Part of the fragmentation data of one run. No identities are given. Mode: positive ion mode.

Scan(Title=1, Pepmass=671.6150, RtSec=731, Mz=[313.302,312.295,133.093,628.896,314.294,284.276,283.272,127.157,413.055,594.908], i=[100,79,46,42,39,35,27,26,22,22])

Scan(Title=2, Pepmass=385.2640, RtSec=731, Mz=[130.003,193.126,237.153,380.865,137.051,215.139,175.036,181.048,345.283,168.994], i=[100,66,55,46,44,44,39,39,38,35])

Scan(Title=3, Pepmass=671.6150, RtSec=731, Mz=[374.208,283.277,313.313,628.907,284.269,643.372,313.295,341.212,177.115,657.740], i=[100,75,73,59,46,46,42,36,30,29])

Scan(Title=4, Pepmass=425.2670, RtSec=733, Mz=[398.312,201.025,282.147,253.158,344.198,387.440,105.071,240.072,225.235,163.015], i=[100,97,81,72,72,72,67,67,64,61])

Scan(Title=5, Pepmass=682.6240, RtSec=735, Mz=[311.295,297.280,659.432,312.297,297.266,569.695,679.466,120.966,563.503,298.303], i=[100,45,12,12,7,6,6,6,6,4])

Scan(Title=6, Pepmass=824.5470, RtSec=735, Mz=[824.547,714.128,783.545,533.733,753.973,549.381,257.230,466.350,623.687,762.181], i=[100,8,6,5,4,4,4,4,4,4])

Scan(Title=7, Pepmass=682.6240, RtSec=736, Mz=[297.283,311.294,311.305,298.287,597.375,298.273,283.270,354.755,608.453,496.329], i=[100,62,30,20,12,8,7,7,7,6])

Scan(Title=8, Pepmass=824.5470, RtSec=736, Mz=[824.543,684.436,521.318,704.245,814.668,660.229,566.225,738.898,226.952,632.905], i=[100,10,9,8,6,5,5,5,4,4])

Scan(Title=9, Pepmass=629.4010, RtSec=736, Mz=[266.769,382.201,540.376,612.417,239.079,171.120,117.953,244.031,327.202,271.155], i=[100,93,67,48,43,38,36,36,36,34])

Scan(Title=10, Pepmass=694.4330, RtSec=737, Mz=[309.281,142.074,383.410,311.293,457.391,654.379,381.207,647.482,309.260,657.686], i=[100,94,80,58,58,54,45,43,42,41])

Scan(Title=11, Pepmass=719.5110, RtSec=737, Mz=[719.503,143.111,341.226,403.960,653.218,205.142,301.083,152.111,653.936,658.381], i=[100,58,40,32,26,25,23,22,22,22])

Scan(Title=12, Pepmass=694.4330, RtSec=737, Mz=[694.438,311.299,311.291,275.084,312.312,689.589,336.905,602.969,279.120,686.814], i=[100,17,9,8,7,7,6,6,6,6])

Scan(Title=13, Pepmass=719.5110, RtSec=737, Mz=[606.397,195.007,173.102,419.192,478.669,492.656,564.296,610.421,461.132,484.899], i=[100,78,75,71,67,59,59,53,51,51])

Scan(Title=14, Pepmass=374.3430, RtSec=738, Mz=[107.053,161.046,327.244,105.068,127.147,239.161,209.146,133.097,252.842,73.046], i=[100,65,61,40,33,31,29,28,28,27])

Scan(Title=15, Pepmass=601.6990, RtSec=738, Mz=[601.705,237.158,282.279,560.147,463.227,488.122,177.109,359.152,259.142,299.100], i=[100,92,43,40,36,36,31,31,27,27])

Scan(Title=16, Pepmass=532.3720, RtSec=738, Mz=[194.122,195.124,397.213,456.273,219.109,292.148,365.247,346.233,311.286,201.166], i=[100,20,15,14,11,10,9,8,8,7])

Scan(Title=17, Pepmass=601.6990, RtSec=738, Mz=[123.120,487.335,479.281,588.058,528.374,107.964,131.108,569.882,503.003,293.167], i=[100,94,82,76,51,49,49,47,45,41])

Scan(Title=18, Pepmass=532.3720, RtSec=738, Mz=[194.114,532.377,194.124,195.125,195.115,269.170,245.116,502.191,196.169,173.145], i=[100,60,29,21,19,9,9,7,7,6])

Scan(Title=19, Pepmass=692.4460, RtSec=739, Mz=[692.452,664.773,373.678,351.720,253.157,285.126,337.309,577.515,466.390,434.059], i=[100,15,13,9,8,8,7,7,7,6])

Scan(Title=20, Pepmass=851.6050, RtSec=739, Mz=[851.603,554.964,793.589,99.079,760.403,479.255,817.245,356.045,767.913,315.222], i=[100,7,6,5,5,5,5,5,5,4])

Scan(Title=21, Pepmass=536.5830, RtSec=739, Mz=[413.810,366.336,496.295,326.784,83.091,208.180,109.105,264.128,497.321,214.121], i=[100,57,52,49,43,33,31,30,30,29])

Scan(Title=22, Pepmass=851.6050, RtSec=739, Mz=[851.610,472.213,442.301,731.559,823.576,155.004,345.151,694.708,194.119,289.135], i=[100,22,11,6,6,6,5,5,4,4])

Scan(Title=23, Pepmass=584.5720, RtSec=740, Mz=[133.082,283.173,546.397,178.119,243.128,436.239,447.330,548.618,215.069,512.882], i=[100,62,62,58,56,56,53,53,47,47])

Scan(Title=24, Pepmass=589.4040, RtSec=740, Mz=[589.412,545.247,572.193,474.978,151.119,378.209,563.380,304.777,532.393,448.262], i=[100,21,15,10,7,7,7,7,7,6])

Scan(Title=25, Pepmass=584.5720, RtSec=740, Mz=[584.570,562.961,465.494,499.341,271.151,121.103,539.336,177.118,328.325,329.198], i=[100,16,15,14,14,13,13,12,12,12])

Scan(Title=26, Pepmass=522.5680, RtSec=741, Mz=[504.423,482.283,334.835,461.293,482.340,203.030,352.857,93.072,505.158,231.109], i=[100,93,55,48,46,43,42,38,38,37])

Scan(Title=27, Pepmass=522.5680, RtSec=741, Mz=[226.174,360.983,342.178,177.117,461.316,221.129,482.344,314.090,367.795,133.086], i=[100,74,53,52,42,38,36,35,35,33])

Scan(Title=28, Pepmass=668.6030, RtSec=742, Mz=[311.299,283.263,101.064,229.078,456.349,567.691,584.221,269.246,641.385,189.075], i=[100,83,16,13,12,12,12,11,10,9])

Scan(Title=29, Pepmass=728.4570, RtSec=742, Mz=[728.446,195.003,688.977,671.410,347.006,629.427,614.998,456.044,640.392,475.701], i=[100,56,49,37,27,26,22,21,21,19])

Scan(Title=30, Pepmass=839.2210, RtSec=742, Mz=[761.487,583.536,833.834,669.292,634.445,799.972,612.961,621.123,759.324,782.574], i=[100,47,37,33,32,32,29,29,29,29])

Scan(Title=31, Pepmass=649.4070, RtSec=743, Mz=[449.247,421.863,318.287,311.289,267.073,379.135,481.330,631.436,122.098,234.952], i=[100,38,33,21,19,19,19,19,19,19])

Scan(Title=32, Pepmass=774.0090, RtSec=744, Mz=[774.009,143.115,440.033,733.327,421.237,450.939,504.165,633.563,594.170,491.102], i=[100,11,10,8,7,7,7,7,6,6])

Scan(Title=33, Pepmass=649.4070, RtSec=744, Mz=[649.411,407.050,373.102,383.294,243.939,96.092,362.127,623.354,259.118,272.128], i=[100,46,45,38,37,35,31,27,26,26])

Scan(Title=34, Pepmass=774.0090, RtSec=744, Mz=[774.003,328.181,492.409,586.217,751.779,327.151,355.068,81.067,359.047,727.485], i=[100,26,25,22,15,14,13,11,11,10])

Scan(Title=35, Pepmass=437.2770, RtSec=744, Mz=[133.088,173.044,328.232,133.081,397.219,356.180,103.064,155.093,295.074,138.899], i=[100,70,58,56,55,46,43,38,38,37])

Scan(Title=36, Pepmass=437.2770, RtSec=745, Mz=[397.208,89.065,132.040,72.086,303.245,89.058,178.912,290.239,133.084,135.115], i=[100,49,25,20,20,19,18,18,16,16])

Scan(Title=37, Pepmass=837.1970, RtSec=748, Mz=[837.202,357.069,715.723,488.813,587.046,358.085,758.506,698.391,507.105,541.240], i=[100,17,15,13,12,10,9,9,8,8])

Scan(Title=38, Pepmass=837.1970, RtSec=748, Mz=[837.198,766.782,140.068,299.126,597.278,508.092,282.051,635.596,778.083,736.297], i=[100,13,5,5,5,4,4,4,4,3])

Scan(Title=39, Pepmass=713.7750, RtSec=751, Mz=[632.657,145.103,514.189,513.332,376.329,291.155,89.054,378.318,502.337,279.329], i=[100,95,79,64,57,55,50,50,50,48])

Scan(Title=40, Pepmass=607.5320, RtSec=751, Mz=[210.187,227.211,391.264,282.290,387.247,512.497,531.519,548.519,279.119,211.184], i=[100,84,9,8,6,6,5,5,5,5])

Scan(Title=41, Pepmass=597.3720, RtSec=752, Mz=[386.229,267.185,569.388,538.398,508.305,286.240,284.929,579.460,556.368,580.352], i=[100,78,63,59,55,53,51,51,49,49])

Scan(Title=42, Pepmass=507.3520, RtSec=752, Mz=[104.110,149.027,130.087,235.069,466.334,288.202,239.037,377.191,466.320,162.939], i=[100,83,67,67,59,57,48,48,46,45])

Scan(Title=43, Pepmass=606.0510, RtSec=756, Mz=[572.626,490.268,192.105,530.479,411.246,438.268,234.894,327.129,515.908,333.284], i=[100,97,94,90,84,84,81,81,77,74])

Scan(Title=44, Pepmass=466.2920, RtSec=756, Mz=[218.060,299.171,198.876,145.122,250.000,337.143,384.957,356.076,291.154,425.274], i=[100,65,63,54,52,50,50,46,43,43])

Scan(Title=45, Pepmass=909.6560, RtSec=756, Mz=[909.645,825.524,597.467,331.213,685.425,876.600,813.005,677.857,739.434,660.424], i=[100,10,10,8,7,7,7,6,6,6])

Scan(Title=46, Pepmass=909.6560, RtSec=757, Mz=[909.652,445.952,707.154,850.183,132.033,521.334,629.770,816.440,767.362,882.682], i=[100,7,6,6,5,5,5,5,4,4])

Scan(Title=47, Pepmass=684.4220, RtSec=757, Mz=[643.404,612.412,591.377,189.091,644.981,129.085,657.412,140.086,624.471,638.402], i=[100,97,94,83,83,80,80,77,77,74])

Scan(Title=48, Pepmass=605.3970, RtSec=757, Mz=[341.191,475.356,431.211,507.442,565.130,503.080,369.250,588.483,91.056,235.036], i=[100,94,83,83,80,66,63,60,57,57])

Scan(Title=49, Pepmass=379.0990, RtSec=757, Mz=[256.263,338.345,338.332,339.348,257.267,257.281,252.883,171.005,238.260,139.118], i=[100,42,17,17,15,11,4,3,3,3])

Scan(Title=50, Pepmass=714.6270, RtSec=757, Mz=[714.636,443.286,159.139,670.095,604.227,526.331,608.847,208.138,271.183,455.775], i=[100,20,19,14,11,9,9,8,8,7])

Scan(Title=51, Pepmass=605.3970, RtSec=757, Mz=[490.298,215.157,488.324,438.250,363.041,548.417,181.131,195.097,376.296,354.202], i=[100,81,77,60,58,56,54,52,52,50])

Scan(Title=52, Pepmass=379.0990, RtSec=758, Mz=[256.263,338.346,339.344,338.333,257.266,339.283,227.038,249.121,87.999,244.214], i=[100,91,48,30,18,13,11,11,9,9])

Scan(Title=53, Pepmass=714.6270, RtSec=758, Mz=[596.499,537.477,642.600,498.345,689.906,647.449,542.976,634.422,613.201,438.684], i=[100,66,66,63,59,54,50,50,48,45])

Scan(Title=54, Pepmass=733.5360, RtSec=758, Mz=[733.537,173.122,673.107,659.526,676.441,254.943,341.188,319.679,593.524,508.306], i=[100,9,8,6,6,5,5,5,5,4])

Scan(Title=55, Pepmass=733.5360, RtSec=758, Mz=[733.546,184.082,184.073,135.121,556.363,633.123,717.400,468.912,689.357,154.059], i=[100,8,7,7,5,4,4,4,4,4])

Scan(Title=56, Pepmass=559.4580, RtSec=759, Mz=[222.144,222.156,519.273,357.090,223.160,186.903,238.954,406.245,501.251,265.145], i=[100,32,10,6,5,5,5,5,5,4])

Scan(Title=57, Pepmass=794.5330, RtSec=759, Mz=[794.545,340.901,574.263,650.975,295.058,455.797,429.285,779.021,117.100,660.467], i=[100,5,4,4,3,3,3,3,3,3])

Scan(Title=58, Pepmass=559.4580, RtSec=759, Mz=[222.146,222.155,147.007,519.256,320.196,334.220,279.307,481.372,473.946,334.818], i=[100,40,16,16,10,7,7,7,6,6])

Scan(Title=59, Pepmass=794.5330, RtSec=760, Mz=[794.544,149.118,411.801,781.460,639.896,584.984,147.103,641.936,734.514,778.039], i=[100,7,6,5,4,4,3,3,3,3])

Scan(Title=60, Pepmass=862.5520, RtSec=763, Mz=[862.551,701.375,817.438,643.446,714.469,459.016,672.385,562.002,214.135,846.239], i=[100,8,7,5,5,4,4,4,3,3])

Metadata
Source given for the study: cover crops
Preparation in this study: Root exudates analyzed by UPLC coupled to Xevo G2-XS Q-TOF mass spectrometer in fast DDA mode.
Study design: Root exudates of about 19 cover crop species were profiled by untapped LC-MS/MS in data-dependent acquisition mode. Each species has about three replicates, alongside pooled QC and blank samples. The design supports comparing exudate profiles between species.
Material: root exudate
Title: CoverCrop RootExudates LCMS/MS DDA
Accession: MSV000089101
